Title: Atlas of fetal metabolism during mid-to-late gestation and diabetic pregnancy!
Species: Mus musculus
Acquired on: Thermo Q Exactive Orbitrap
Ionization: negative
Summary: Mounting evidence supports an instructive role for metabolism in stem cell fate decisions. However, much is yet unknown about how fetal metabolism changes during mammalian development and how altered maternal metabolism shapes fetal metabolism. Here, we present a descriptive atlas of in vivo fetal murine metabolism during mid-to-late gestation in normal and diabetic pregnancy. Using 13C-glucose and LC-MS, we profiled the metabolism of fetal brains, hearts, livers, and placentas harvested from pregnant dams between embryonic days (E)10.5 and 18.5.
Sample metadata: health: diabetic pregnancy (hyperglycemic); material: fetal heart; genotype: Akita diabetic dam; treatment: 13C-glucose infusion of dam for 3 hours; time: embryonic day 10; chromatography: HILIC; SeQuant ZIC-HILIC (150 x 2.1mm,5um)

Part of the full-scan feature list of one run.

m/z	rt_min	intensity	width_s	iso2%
232.035	6.63	3.7e4	23	-
224.061	6.63	3.3e4	19	-
220.057	6.69	2.2e5	26	-
96.965	6.69	2.1e5	22	-
222.064	6.69	1.0e5	26	-
210.003	6.69	9.8e4	19	-
222.054	6.69	7.9e4	26	-
187.090	6.69	7.9e4	23	-
347.101	6.69	7.8e4	23	-
330.059	6.69	7.0e4	13	-
108.900	6.69	5.5e4	35	-
202.037	6.69	5.3e4	13	-
378.080	6.69	4.4e4	16	-
166.013	6.69	3.5e4	23	-
346.070	6.69	3.3e4	26	-
98.954	6.74	1.1e5	19	-
132.065	6.74	4.9e4	23	-
96.978	6.80	3.3e5	19	-
96.957	6.80	3.1e5	26	-
96.962	6.80	9.0e4	16	-
96.975	6.80	8.3e4	29	-
195.014	6.80	5.5e4	36	-
288.876	6.80	5.0e4	16	-
346.890	6.80	4.2e4	23	-
196.038	6.80	3.5e4	16	-
572.077	6.80	3.5e4	13	-
98.958	6.80	3.0e4	26	-
251.944	6.80	2.2e4	13	-
145.060	6.80	2.0e4	13	-
269.211	6.80	2.0e4	19	-
280.103	6.85	1.5e5	23	24
98.976	6.85	1.3e5	26	-
286.123	6.85	1.0e5	19	-
96.955	6.85	9.6e4	45	-
249.056	6.85	9.5e4	39	-
286.879	6.85	6.4e4	23	-
485.280	6.91	2.6e5	16	-
96.959	6.91	2.6e5	13	-
96.943	6.91	2.5e5	19	-
128.890	6.91	2.1e5	32	104
193.978	6.91	1.0e5	26	-
321.048	6.91	9.1e4	19	-
326.063	6.91	8.7e4	23	-
98.939	6.91	8.6e4	26	-
311.107	6.91	7.0e4	16	-
258.977	6.91	7.0e4	16	-
291.209	6.91	6.8e4	26	-
112.014	6.91	6.7e4	23	-
144.968	6.91	5.8e4	26	-
290.087	6.91	5.6e4	19	-
365.245	6.91	4.6e4	16	-
339.198	6.91	4.1e4	13	-
316.240	6.91	4.1e4	16	-
242.033	6.91	3.9e4	16	-
189.087	6.91	3.8e4	13	-
176.055	6.91	3.8e4	19	-
393.276	6.91	3.4e4	13	-
314.224	6.91	2.9e4	13	-
246.981	6.91	2.8e4	16	-
694.664	6.91	2.6e4	23	-
110.924	6.91	2.6e4	13	-
96.979	6.96	3.4e5	39	-
96.958	6.96	3.4e5	26	-
308.097	6.96	3.2e5	19	-
74.939	6.96	3.1e5	23	-
218.939	6.96	3.1e5	32	-
96.971	6.96	2.7e5	35	-
96.966	6.96	2.4e5	16	-
220.936	6.96	2.1e5	35	-
102.018	6.96	1.7e5	32	-
142.971	6.96	1.7e5	26	-
140.974	6.96	1.7e5	26	-
195.975	6.96	1.6e5	26	-
98.955	6.96	1.3e5	19	-
132.885	6.96	9.4e4	29	-
87.971	6.96	8.5e4	26	-
100.969	6.96	7.9e4	39	-
89.968	6.96	7.7e4	26	-
319.239	6.96	7.5e4	29	-
344.074	6.96	4.7e4	16	-
301.981	6.96	4.6e4	26	-
303.978	6.96	4.5e4	19	-
462.987	6.96	3.8e4	19	-
354.984	6.96	3.6e4	19	-
123.948	6.96	3.5e4	26	-
330.480	6.96	3.1e4	23	-
202.969	6.96	2.3e4	16	-
154.026	7.01	3.0e5	19	-
288.119	7.01	2.2e5	23	-
131.045	7.01	1.9e5	19	-
214.999	7.01	1.0e5	22	-
132.047	7.01	8.7e4	26	-
197.972	7.01	7.9e4	36	-
172.039	7.01	6.9e4	23	-
112.998	7.01	4.7e4	42	-
257.053	7.01	3.5e4	23	-
250.092	7.01	3.4e4	19	-
98.978	7.01	3.3e4	26	-
836.004	7.01	3.0e4	16	-
96.978	7.07	3.2e5	13	-
96.957	7.07	3.1e5	19	-
117.018	7.07	2.5e5	29	-
215.067	7.07	2.3e5	16	-
362.101	7.07	2.2e5	19	-
195.080	7.07	1.9e5	16	-
403.052	7.07	1.8e5	13	-
229.082	7.07	1.8e5	19	-
96.971	7.07	1.7e5	36	-
166.037	7.07	1.4e5	13	-
193.001	7.07	1.1e5	19	-
157.024	7.07	1.1e5	19	-
376.065	7.07	1.0e5	19	-
142.049	7.07	1.0e5	41	-
211.000	7.07	8.8e4	13	-
247.048	7.07	7.7e4	35	-
331.070	7.07	6.6e4	13	-
195.086	7.07	6.5e4	13	-
158.081	7.07	4.7e4	48	-
144.065	7.07	3.3e4	45	-
209.029	7.07	2.7e4	22	-
265.001	7.12	4.2e5	10	-
233.029	7.12	4.0e5	13	-
134.893	7.12	3.9e5	13	-
266.999	7.12	3.8e5	10	-
80.915	7.12	2.7e5	13	-
177.039	7.12	2.3e5	48	-
201.800	7.12	2.3e5	22	-
330.075	7.12	2.3e5	13	-
78.917	7.12	2.2e5	13	-
139.013	7.12	2.2e5	16	-
237.060	7.12	2.1e5	19	-
96.993	7.12	1.9e5	48	-
179.033	7.12	1.8e5	16	-
344.090	7.12	1.7e5	10	-
206.008	7.12	1.5e5	54	-
164.834	7.12	1.5e5	13	-
198.060	7.12	1.4e5	19	-
184.060	7.12	1.4e5	41	-
247.039	7.12	1.3e5	36	-
318.075	7.12	1.3e5	16	-
170.832	7.12	1.2e5	16	-
231.097	7.12	1.1e5	19	-
96.942	7.12	1.1e5	22	-
161.008	7.12	1.0e5	19	-
187.096	7.12	9.7e4	26	-
299.023	7.12	9.7e4	13	-
112.984	7.12	9.1e4	76	-
347.073	7.12	8.5e4	13	-
186.112	7.12	8.5e4	51	-
171.076	7.12	8.0e4	38	-
88.002	7.12	7.4e4	35	-
169.025	7.12	7.4e4	22	-
224.055	7.12	7.2e4	22	-
213.015	7.12	6.9e4	19	-
267.071	7.12	6.4e4	66	-
214.071	7.12	6.3e4	16	-
169.049	7.12	5.8e4	16	-
307.113	7.12	4.4e4	16	-
243.026	7.12	4.4e4	22	-
205.070	7.17	3.4e5	19	-
170.995	7.17	2.3e5	63	-
138.018	7.17	1.8e5	44	-
383.098	7.17	1.7e5	16	-
521.031	7.17	1.6e5	31	-
389.119	7.17	1.1e5	19	-
220.002	7.17	1.0e5	28	-
132.866	7.17	1.0e5	76	-
232.024	7.17	9.7e4	35	-
134.863	7.17	7.9e4	54	-
194.044	7.17	7.1e4	25	-
219.086	7.17	7.0e4	35	-
232.081	7.17	6.7e4	25	-
206.031	7.17	5.1e4	35	-
168.835	7.17	4.6e4	16	-
245.066	7.17	2.7e4	57	-
138.029	7.23	3.1e5	25	-
71.012	7.23	2.8e5	41	-
130.049	7.23	2.1e5	25	-
143.033	7.23	1.8e5	47	-
155.992	7.23	1.3e5	22	-
256.094	7.23	1.3e5	16	-
115.075	7.23	1.2e5	670	-
208.024	7.23	9.7e4	25	-
144.019	7.23	8.4e4	12	-
364.090	7.23	7.7e4	31	-
234.051	7.23	7.4e4	19	-
207.003	7.23	6.6e4	19	-
404.111	7.23	5.3e4	25	-
213.039	7.23	4.3e4	31	-
115.016	7.23	3.8e4	22	-
749.078	7.28	3.6e5	19	27
123.987	7.28	3.3e5	16	-
124.012	7.28	3.3e5	22	-
124.024	7.28	2.5e5	22	-
193.013	7.28	2.4e5	22	-
103.997	7.28	1.3e5	99	-
999.106	7.28	1.3e5	16	-
182.044	7.28	8.4e4	19	-
80.963	7.28	7.5e4	128	-
440.036	7.28	7.5e4	19	-
